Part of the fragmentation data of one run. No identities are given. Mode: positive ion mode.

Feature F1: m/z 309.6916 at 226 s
85.068|43
99.084|44
116.022|52
145.059|71
147.121|48
159.075|43
162.020|100
167.144|56
179.048|56
181.143|46
184.074|47
201.035|42
221.176|54
238.878|48
248.179|43
249.065|47
267.158|42
293.127|52

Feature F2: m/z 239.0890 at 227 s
131.086|11
163.071|10
176.989|5
197.985|7
204.093|3
222.057|9
223.174|15
239.088|100

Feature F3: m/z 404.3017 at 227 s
85.028|7
109.106|9
139.896|7
145.049|10
157.087|7
166.054|7
181.079|9
184.074|8
200.081|7
241.202|9
277.102|9
306.080|8
307.178|8
344.214|8
351.109|8
385.090|9
402.289|15
404.301|100

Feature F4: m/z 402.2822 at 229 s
93.066|12
113.071|16
127.079|13
141.123|22
144.096|12
145.050|21
163.146|14
165.157|14
199.168|28
231.124|14
245.180|12
248.085|13
341.249|18
367.223|30
385.233|26
400.175|18
400.272|14
402.281|100

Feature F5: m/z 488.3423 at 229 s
147.102|27
175.126|29
177.034|21
197.067|20
204.996|26
227.055|23
283.909|18
291.975|19
311.687|21
313.172|18
342.144|22
349.160|20
373.213|18
391.265|21
452.135|18
472.178|21
472.314|20
488.346|100

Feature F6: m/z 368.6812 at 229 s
139.070|23
147.119|29
162.027|24
169.083|32
179.053|30
183.100|28
184.072|100
185.078|34
201.133|23
211.154|43
240.089|27
304.882|29
309.167|29
310.093|30
328.188|23
335.239|26
350.050|33
367.168|28

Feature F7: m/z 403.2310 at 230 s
85.029|3
93.072|3
111.045|4
157.089|3
181.161|3
183.100|3
189.115|3
199.094|5
215.117|3
246.138|3
248.214|3
317.161|3
322.123|3
343.117|3
346.201|3
387.190|3
387.252|3
403.231|100

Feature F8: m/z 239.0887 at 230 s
99.044|8
139.049|11
150.090|10
178.095|9
183.062|11
192.136|10
195.068|12
198.089|11
204.073|9
205.033|8
211.079|9
217.090|11
227.962|8
236.765|4
239.091|100

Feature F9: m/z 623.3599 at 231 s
163.076|7
200.107|6
227.094|6
255.206|6
293.168|7
308.118|7
320.688|7
326.067|6
326.175|5
327.074|6
347.205|6
359.193|6
378.192|6
567.108|6
581.318|6
602.319|7
603.366|8
623.363|100

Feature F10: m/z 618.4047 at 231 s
103.076|38
161.141|17
162.024|21
171.101|16
181.050|19
195.115|17
258.115|17
279.151|16
283.195|18
294.178|16
356.018|18
374.657|18
413.150|16
418.343|20
474.310|17
523.373|17
543.755|17
618.405|100

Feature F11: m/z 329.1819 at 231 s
99.080|19
104.106|57
105.067|11
122.029|19
125.001|11
147.112|16
173.014|12
184.073|100
185.083|16
187.069|11
245.114|14
255.193|25
258.111|15
269.172|48
277.049|15
290.032|13
293.358|12
329.180|19

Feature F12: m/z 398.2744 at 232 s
103.075|66
131.106|13
147.101|47
148.109|15
162.116|10
191.133|18
223.091|11
225.121|14
240.093|15
240.117|11
257.077|11
277.205|13
285.189|10
353.116|16
368.140|18
383.189|11
383.255|15
398.275|100

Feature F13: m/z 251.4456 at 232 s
99.066|20
99.082|19
104.110|62
131.081|24
162.032|30
181.160|20
184.073|100
196.146|24
198.959|25
199.980|24
205.195|22
209.082|18
209.808|22
221.082|34
227.085|22
233.118|19
239.128|34
240.111|25

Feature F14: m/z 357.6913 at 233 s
99.079|25
104.107|94
116.017|13
124.117|12
162.022|44
163.025|9
164.022|12
184.074|100
184.169|9
254.208|10
255.191|10
258.112|15
269.175|37
279.233|13
306.685|11
335.714|9
348.682|14
357.693|56

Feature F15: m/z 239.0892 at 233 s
101.058|13
177.069|16
180.012|13
193.192|16
195.096|19
203.061|13
215.073|14
219.087|10
227.184|15
239.089|100

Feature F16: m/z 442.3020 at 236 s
99.040|10
103.074|28
124.049|10
145.092|11
147.095|13
149.128|9
194.121|10
223.150|11
235.098|10
273.148|11
327.162|11
334.143|12
365.223|10
396.227|12
426.143|12
427.131|13
432.141|11
442.303|100

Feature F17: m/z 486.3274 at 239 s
103.076|20
129.091|13
133.087|16
147.099|16
148.099|12
165.106|9
175.121|9
179.048|10
188.105|9
199.127|9
213.970|19
271.203|9
327.200|9
327.233|9
367.239|10
443.143|15
461.153|9
486.325|100

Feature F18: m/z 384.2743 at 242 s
81.069|12
85.029|20
99.046|10
104.095|10
155.034|11
157.052|10
157.134|11
163.129|10
177.166|13
181.052|10
223.096|11
229.200|10
238.174|12
271.198|11
328.098|10
351.218|10
382.264|16
384.276|100

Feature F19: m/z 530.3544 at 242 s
95.126|7
123.039|6
147.101|23
155.106|6
189.126|6
191.129|7
217.125|10
219.046|6
227.091|8
235.156|6
275.209|9
324.042|9
336.148|7
349.201|8
443.149|11
493.275|6
516.294|7
530.354|100

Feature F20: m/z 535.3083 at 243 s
89.076|16
100.107|11
104.077|12
137.060|12
179.104|12
211.024|11
213.158|11
247.073|14
251.092|15
260.993|12
271.147|14
303.163|13
347.168|11
351.161|11
389.198|11
397.232|11
524.753|12
535.306|100

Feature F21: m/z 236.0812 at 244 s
145.017|10
155.071|28
156.075|2
159.070|3
163.028|11
172.058|7
173.081|3
181.041|3
181.064|6
185.013|2
192.061|3
192.087|2
203.024|3
203.056|2
204.030|3
211.064|3
214.086|11
236.081|100

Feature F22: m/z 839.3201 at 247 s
164.927|17
181.135|15
251.079|19
271.204|19
273.063|32
274.864|21
361.049|18
361.120|33
399.140|30
418.967|17
471.184|19
489.149|17
540.227|17
569.124|100
570.121|30
571.135|24
785.811|17
839.322|68

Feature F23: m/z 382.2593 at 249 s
85.031|10
86.033|9
92.059|10
99.079|17
104.101|11
108.056|10
125.061|8
135.118|10
147.107|10
161.020|9
161.136|8
175.150|10
189.169|10
194.151|9
223.076|11
240.920|10
323.188|21
382.258|100

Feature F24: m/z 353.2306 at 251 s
97.058|13
109.097|9
113.071|14
123.046|12
133.107|9
142.989|15
162.027|16
185.135|12
199.037|12
203.152|12
235.135|11
239.082|12
255.180|10
289.171|12
334.714|13
336.217|11
351.202|13
353.227|100

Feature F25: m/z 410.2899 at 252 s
85.027|9
93.069|5
131.081|7
147.119|6
150.134|6
161.131|10
172.945|6
173.095|5
173.134|5
189.134|5
189.165|6
207.151|7
217.143|6
255.209|11
266.095|5
271.219|5
349.249|5
410.288|100

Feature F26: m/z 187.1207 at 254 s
95.083|9
169.110|19
187.121|100

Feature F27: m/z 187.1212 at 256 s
113.094|22
155.141|13
187.121|100

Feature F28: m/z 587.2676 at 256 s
139.035|13
167.065|11
191.092|13
194.043|13
209.119|12
227.130|15
279.158|13
370.153|14
373.186|14
392.271|12
409.269|14
462.137|15
473.183|15
483.081|13
547.211|12
548.288|14
549.314|13
587.264|100

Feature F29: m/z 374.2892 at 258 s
109.099|27
121.101|23
146.106|28
160.136|21
179.147|33
189.079|25
217.143|22
226.965|22
239.161|25
247.048|25
256.220|21
273.190|22
345.993|33
354.175|25
355.218|27
356.232|24
372.264|39
374.291|100

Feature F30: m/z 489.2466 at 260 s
97.068|20
121.087|20
134.094|18
192.111|17
199.023|40
217.029|18
256.183|20
273.224|19
287.059|19
293.689|19
301.252|30
313.154|17
331.218|27
431.243|17
433.276|17
437.172|21
487.156|30
489.245|100

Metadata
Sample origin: Homo sapiens
MS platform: maXis
Time: Week 7
Method: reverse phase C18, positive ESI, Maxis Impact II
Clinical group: healthy
Material: skin swab, armpit
Project: Lululemon clothes study
